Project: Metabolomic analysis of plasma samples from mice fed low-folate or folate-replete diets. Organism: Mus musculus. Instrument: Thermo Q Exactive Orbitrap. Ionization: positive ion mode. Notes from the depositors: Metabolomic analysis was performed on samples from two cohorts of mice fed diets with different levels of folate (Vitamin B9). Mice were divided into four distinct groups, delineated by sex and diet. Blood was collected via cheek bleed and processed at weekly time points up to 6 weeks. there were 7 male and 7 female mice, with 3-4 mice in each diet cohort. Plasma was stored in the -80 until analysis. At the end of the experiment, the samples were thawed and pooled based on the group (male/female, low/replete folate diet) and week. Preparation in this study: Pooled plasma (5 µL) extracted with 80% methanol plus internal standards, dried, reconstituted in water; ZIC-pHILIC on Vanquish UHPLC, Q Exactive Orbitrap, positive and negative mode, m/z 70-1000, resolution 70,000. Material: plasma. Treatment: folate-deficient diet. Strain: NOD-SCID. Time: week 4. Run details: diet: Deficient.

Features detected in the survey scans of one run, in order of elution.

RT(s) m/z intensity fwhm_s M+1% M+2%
724 184.073 9.1e4 10 - -
724 116.071 8.8e4 11 - -
725 735.878 2.3e5 28 - -
725 613.158 2.3e5 11 - -
727 735.720 2.9e5 11 - -
727 252.048 1.1e5 18 - -
733 175.144 2.1e5 8 - -
733 674.231 1.5e5 56 - -
733 109.101 1.5e5 96 - -
733 74.096 1.0e5 73 - -
733 274.932 9.6e4 12 - -
733 716.885 9.4e4 10 - -
735 193.134 1.4e5 112 - -
736 798.607 2.1e5 19 - -
736 125.090 1.1e5 68 - -
736 111.055 9.1e4 19 - -
737 164.920 4.9e5 19 - -
737 789.616 1.8e5 33 - -
737 806.568 1.2e5 14 - -
738 382.836 1.8e5 8 - -
738 798.694 1.5e5 7 - -
738 186.124 1.5e5 89 - -
738 257.149 1.4e5 86 - -
738 130.050 1.0e5 11 - -
739 813.682 3.2e5 19 - -
739 327.008 2.4e5 659 - -
739 212.014 1.6e5 30 - -
739 734.567 1.3e5 13 - -
739 158.912 1.3e5 11 - -
739 139.050 1.1e5 54 - -
740 137.983 2.0e5 8 - -
740 354.026 1.7e5 14 - -
740 220.916 1.6e5 11 - -
740 212.109 1.5e5 72 - -
740 184.073 1.5e5 18 - -
740 176.961 1.5e5 6 - -
740 813.617 1.4e5 15 - -
740 100.076 1.2e5 469 - -
740 202.997 1.1e5 8 - -
742 278.861 1.6e5 8 - -
742 212.176 1.6e5 42 - -
742 290.072 1.5e5 7 - -
743 215.094 1.8e5 92 - -
743 150.027 1.6e5 512 - -
743 284.869 1.2e5 11 - -
744 814.684 1.9e5 23 - -
744 189.113 1.7e5 102 - -
744 853.492 1.6e5 14 - -
744 212.178 1.5e5 41 - -
744 835.603 1.2e5 14 - -
744 157.170 9.4e4 13 - -
745 212.087 4.8e5 19 - -
745 212.085 4.3e5 42 - -
745 313.175 1.5e5 116 - -
745 290.269 1.4e5 111 - -
745 811.666 1.3e5 8 - -
746 784.583 1.8e5 37 - -
746 145.986 1.5e5 89 - -
746 617.178 1.4e5 19 - -
746 210.061 1.1e5 6 - -
748 308.090 3.7e5 19 - -
748 776.569 1.9e5 12 - -
748 149.060 9.4e4 18 - -
749 717.090 2.7e5 11 - -
749 172.116 1.6e5 99 - -
749 731.603 1.4e5 15 - -
749 241.154 1.2e5 65 - -
750 733.014 1.0e5 7 - -
750 144.066 9.2e4 52 - -
751 236.998 3.4e5 14 - -
751 256.030 1.5e5 12 - -
751 297.057 1.3e5 8 - -
752 798.897 1.2e5 13 - -
755 673.229 3.6e5 86 - -
755 776.623 1.8e5 18 - -
756 776.481 1.4e5 10 - -
756 177.061 1.1e5 11 - -
756 172.153 9.0e4 14 - -
757 70.065 2.2e5 20 - -
758 755.685 1.2e5 8 - -
758 775.229 8.7e4 10 - -
759 219.195 8.2e4 8 - -
761 134.101 3.0e5 22 - -
761 344.185 1.1e5 17 - -
761 142.948 1.0e5 56 - -
764 165.088 1.6e5 41 - -
764 164.930 9.2e4 52 - -
765 820.602 1.1e5 10 - -
767 237.911 7.9e4 29 - -
769 199.169 7.7e4 13 - -
770 123.964 1.1e5 56 - -
770 220.925 1.0e5 52 - -
770 142.086 8.6e4 34 - -
771 261.121 1.1e5 45 - -
771 105.954 7.8e4 36 - -
773 405.199 1.8e5 49 - -
773 322.910 1.1e5 46 - -
773 130.159 1.1e5 61 - -
773 144.102 7.1e4 13 - -
773 140.118 7.1e4 19 - -
